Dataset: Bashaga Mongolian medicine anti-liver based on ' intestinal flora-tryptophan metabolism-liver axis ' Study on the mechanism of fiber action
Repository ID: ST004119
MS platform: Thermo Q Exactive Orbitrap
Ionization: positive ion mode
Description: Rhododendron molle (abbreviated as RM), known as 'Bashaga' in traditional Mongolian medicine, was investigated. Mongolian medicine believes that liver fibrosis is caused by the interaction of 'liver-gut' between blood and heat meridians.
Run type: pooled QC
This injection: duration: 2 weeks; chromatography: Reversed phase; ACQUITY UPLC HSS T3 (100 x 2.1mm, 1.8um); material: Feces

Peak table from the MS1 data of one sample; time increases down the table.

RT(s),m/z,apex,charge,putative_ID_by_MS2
153,294.1186,3.2e6,-,
153,224.1285,2.9e6,-,
153,194.1180,2.9e6,-,
153,240.1233,2.8e6,-,
153,186.0764,2.6e6,-,
155,150.0917,1.6e7,1,
155,215.1394,4.7e6,1,C10H19N2O3+
155,362.1602,4.3e6,-,
155,166.0502,3.2e6,-,
155,180.1022,3.2e6,-,
155,355.1867,2.7e6,-,
157,127.0506,8.2e6,-,Thymine; C5H6N2O2 [M+H]+
157,210.1128,7.6e6,1,C11H16NO3+
157,269.1499,6.0e6,1,
157,324.1809,5.5e6,-,
157,217.1550,5.4e6,-,
157,174.1492,3.3e6,-,C9H20NO2+
157,297.1449,2.7e6,-,
157,251.1393,2.7e6,-,
161,226.1076,2.4e7,1,C11H16NO4+
161,336.1556,4.9e6,-,
161,118.0656,3.9e6,-,
161,279.1342,2.7e6,1,C14H19N2O4+
163,120.0812,1.0e8,1,C8H10N+
163,166.0866,8.2e7,1,Phenylalanine; C9H11NO2 [M+H]+
163,223.1444,8.8e6,1,
163,283.1655,4.4e6,1,
163,228.0505,3.1e6,-,
165,220.1183,1.7e7,-,pantothenic acid; C9H17NO5 [M+H]+
165,267.1706,6.5e6,-,
165,233.1499,3.7e6,-,C10H21N2O4+
165,128.1437,3.1e6,-,C8H18N+
165,189.1237,2.6e6,-,C8H17N2O3+
168,271.1655,3.2e7,1,
168,229.1550,1.4e7,1,
168,158.0815,4.6e6,-,C7H12NO3+
168,206.0452,2.6e6,-,
170,295.1656,1.4e7,1,
170,162.0552,9.1e6,-,C9H8NO2+
170,231.1707,7.8e6,1,
170,208.0608,5.6e6,-,C10H10NO4+
170,240.1233,3.3e6,1,C12H18NO4+
170,237.1601,2.7e6,-,
172,188.0710,1.8e7,1,
172,205.0976,5.9e6,-,Tryptophan; C11H12N2O2 [M+H]+
172,261.1449,2.7e6,-,C11H21N2O5+
172,311.1606,2.6e6,1,
176,325.1763,1.2e7,1,
176,310.1476,3.4e6,-,
178,144.0812,1.4e7,1,C10H10N+
178,180.1023,3.2e6,-,C10H14NO2+
178,309.1813,2.9e6,1,
180,263.1393,4.0e6,1,
183,122.0968,3.7e7,1,C8H12N+
183,190.0502,3.3e7,1,
183,258.2067,1.7e7,1,C14H28NO3+
183,245.1864,8.2e6,1,
183,302.1966,4.9e6,-,
183,278.1965,2.8e6,-,
185,208.0608,1.0e8,1,C10H10NO4+
185,162.0552,1.0e8,1,C9H8NO2+
185,172.5203,8.1e6,2,
185,275.1393,6.1e6,-,C15H19N2O3+
185,303.0065,6.1e6,-,
185,231.1131,5.5e6,1,
185,138.0552,5.2e6,-,C7H8NO2+
185,230.0426,3.9e6,-,
185,134.0603,3.4e6,-,C8H8NO+
187,439.1866,2.7e6,1,
189,130.1594,2.8e8,1,
189,269.1749,7.9e6,1,C15H25O4+
189,279.1706,4.1e6,1,C15H23N2O3+
191,475.3251,3.4e6,-,
193,154.9905,2.6e7,1,
193,110.0206,1.8e7,-,
193,135.1171,1.1e7,1,
193,227.1280,6.7e6,1,
193,195.1383,6.5e6,-,C12H19O2+
193,179.0705,6.3e6,-,C10H11O3+
193,235.1695,6.1e6,-,
193,213.1488,5.1e6,-,
193,326.1052,4.9e6,-,
193,306.1913,4.6e6,1,C14H28NO6+
193,191.1069,4.0e6,-,
193,340.0844,3.8e6,-,
193,209.1175,3.7e6,-,
193,253.1801,3.6e6,-,
193,223.1695,3.6e6,-,
193,365.2327,3.5e6,1,
193,637.2871,2.5e6,1,
195,283.7177,4.9e6,2,
195,163.1120,4.1e6,1,
195,121.1016,3.0e6,-,
195,589.4128,2.7e6,-,
199,396.8018,5.3e7,2,
199,146.0603,3.6e7,1,C9H8NO+
199,679.5116,3.6e7,1,
199,340.2597,3.3e7,2,
199,701.4934,3.2e7,1,
199,192.0657,2.9e7,1,C10H10NO3+
199,792.5955,2.7e7,1,
199,814.5775,2.6e7,1,
199,468.3073,5.7e6,1,C24H42N3O6+
199,193.1226,5.2e6,1,
199,128.0498,3.2e6,-,
199,423.7615,2.7e6,2,
199,198.1280,2.7e6,-,
201,453.3439,3.5e7,2,
201,509.8862,1.1e7,2,
201,905.6797,8.1e6,1,
201,211.1331,4.3e6,-,Jasmonic acid; C12H18O3 [M+H]+
201,174.0553,3.6e6,-,C10H8NO2+
201,235.1080,3.2e6,-,
206,218.2118,1.8e7,1,
206,593.3337,5.5e6,1,
206,364.2331,4.5e6,-,
206,191.0818,2.6e6,-,
206,249.1488,2.5e6,-,C15H21O3+
208,595.3493,7.9e7,1,
208,164.0708,1.4e7,-,C9H10NO2+
208,262.2379,6.5e6,-,
208,452.3122,5.9e6,1,
208,281.1176,4.2e6,-,C18H17O3+
208,180.1022,4.1e6,-,C10H14NO2+
212,177.0550,1.4e7,1,
212,313.1074,5.7e6,1,
212,195.0656,5.6e6,-,
212,295.0969,4.9e6,-,
212,305.1863,4.9e6,-,
212,348.1446,3.0e6,-,
212,179.0706,2.9e6,-,
214,172.2063,4.6e6,-,
214,233.1539,4.1e6,1,
214,309.2063,3.6e6,1,
214,422.2754,2.8e6,1,
216,381.3116,1.4e7,1,C22H41N2O3+
216,373.1287,7.2e6,1,
216,244.2274,3.7e6,-,C14H30NO2+
216,369.2256,2.7e6,1,
216,311.2220,2.6e6,1,
218,408.1657,5.1e6,-,
218,441.2024,4.7e6,1,
218,401.3378,4.3e6,1,C22H45N2O4+
218,393.2750,3.8e6,-,C22H37N2O4+
218,197.1175,3.0e6,-,
218,299.1280,3.0e6,-,
218,237.1852,2.9e6,-,
218,417.3324,2.8e6,1,
220,102.0345,2.9e6,-,
223,377.2802,5.1e6,1,
225,246.2431,1.8e7,1,C14H32NO2+
225,148.0759,1.2e7,-,C9H10NO+
225,315.1230,3.9e6,-,C18H19O5+
227,395.2907,3.6e7,1,C22H39N2O4+
227,399.3221,4.4e6,1,C22H43N2O4+
227,290.2692,4.1e6,-,
229,124.0873,1.6e7,-,
229,327.2320,3.8e6,1,
229,130.0654,2.8e6,-,
231,379.2956,1.5e8,1,
231,383.3269,1.7e7,1,C22H43N2O3+
231,111.0207,1.0e7,-,
231,285.0759,5.0e6,-,
231,365.3165,4.9e6,1,
231,345.2426,3.2e6,1,C22H33O3+
233,361.2850,7.8e6,1,C22H37N2O2+
233,359.3268,4.3e6,1,
233,351.2531,2.6e6,-,C21H35O4+
238,200.2375,9.3e8,1,C13H30N+
238,389.2686,1.2e7,1,C24H37O4+
238,462.4630,3.3e6,1,
238,201.2357,3.2e6,-,
238,435.4440,3.0e6,1,
240,371.2582,6.9e6,1,C24H35O3+
240,293.2111,4.7e6,-,C18H29O3+
240,353.2476,3.1e6,1,
240,427.2669,2.6e6,-,
242,311.2217,3.1e6,1,C18H31O4+
244,307.2018,3.4e7,1,
244,124.0873,1.4e7,-,
244,329.1837,5.8e6,1,
244,408.3950,3.2e6,1,
244,130.0655,2.9e6,-,
246,381.3113,2.6e7,1,
249,385.3426,1.0e7,1,C22H45N2O3+
249,102.0344,5.2e6,-,
249,182.9854,3.6e6,1,
257,373.2737,1.8e7,1,
257,355.2631,1.2e7,1,C24H35O2+
257,333.2425,2.8e6,-,C21H33O3+
259,299.1278,4.9e6,1,C18H19O4+
262,274.2741,1.2e8,1,
262,318.3003,6.1e7,1,
262,230.2479,7.0e6,1,
262,334.2951,3.8e6,-,C18H40NO4+
262,250.1122,3.1e6,-,C11H16N5S+
264,228.2687,1.2e7,1,C15H34N+
264,290.2689,6.7e6,1,
264,362.3263,4.3e6,-,
264,261.1486,3.2e6,1,C16H21O3+
